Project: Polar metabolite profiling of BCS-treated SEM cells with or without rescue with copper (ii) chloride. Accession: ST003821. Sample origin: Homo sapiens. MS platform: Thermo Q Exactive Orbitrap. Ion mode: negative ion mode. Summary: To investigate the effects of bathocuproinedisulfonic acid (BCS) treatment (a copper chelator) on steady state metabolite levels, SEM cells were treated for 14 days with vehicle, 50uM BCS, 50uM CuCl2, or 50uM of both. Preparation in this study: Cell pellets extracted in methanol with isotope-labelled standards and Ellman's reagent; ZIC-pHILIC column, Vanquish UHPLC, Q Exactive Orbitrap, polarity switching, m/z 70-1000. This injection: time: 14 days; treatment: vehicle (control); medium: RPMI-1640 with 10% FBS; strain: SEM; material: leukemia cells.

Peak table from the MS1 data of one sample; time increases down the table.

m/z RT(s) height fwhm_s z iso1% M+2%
265.029 134 4.1e5 6 - - -
177.056 134 3.4e5 9 - - -
260.050 134 3.1e5 6 - - -
391.140 134 3.1e5 6 1 25 -
268.065 134 2.5e5 7 - - -
517.989 134 2.2e5 9 - - -
201.981 134 1.9e5 7 - - -
435.033 134 1.7e5 6 - - -
150.015 134 1.6e5 6 - - -
194.989 134 1.6e5 81 - - -
235.061 134 1.4e5 10 - - -
345.099 134 1.4e5 10 - - -
197.082 134 1.4e5 33 - - -
261.946 134 1.2e5 7 - - -
166.051 134 1.2e5 10 - - -
369.074 134 1.1e5 7 - - -
282.045 134 1.1e5 6 - - -
320.036 134 9.8e4 3 - - -
175.098 136 1.4e6 7 - - -
149.024 136 9.5e5 7 - - -
145.087 136 7.5e5 9 - - -
237.124 136 4.8e5 31 1 16 -
193.014 136 4.2e5 7 - - -
199.077 136 3.7e5 10 - - -
181.087 136 3.1e5 9 - - -
205.108 136 1.6e5 6 - - -
126.905 136 1.4e5 13 - - -
156.012 136 1.3e5 10 - - -
359.151 137 3.3e5 16 - - -
368.002 137 3.2e5 6 1 18 -
317.104 137 2.8e5 6 - - -
345.135 137 1.8e5 9 - - -
376.050 137 1.2e5 9 - - -
513.994 137 9.8e4 7 - - -
171.103 137 1.7e6 18 1 12 -
375.146 137 1.5e6 9 1 19 -
515.192 137 6.8e5 6 1 24 -
228.161 137 5.4e5 6 - - -
561.971 137 5.3e5 7 1 21 13
182.989 137 4.1e5 24 - - -
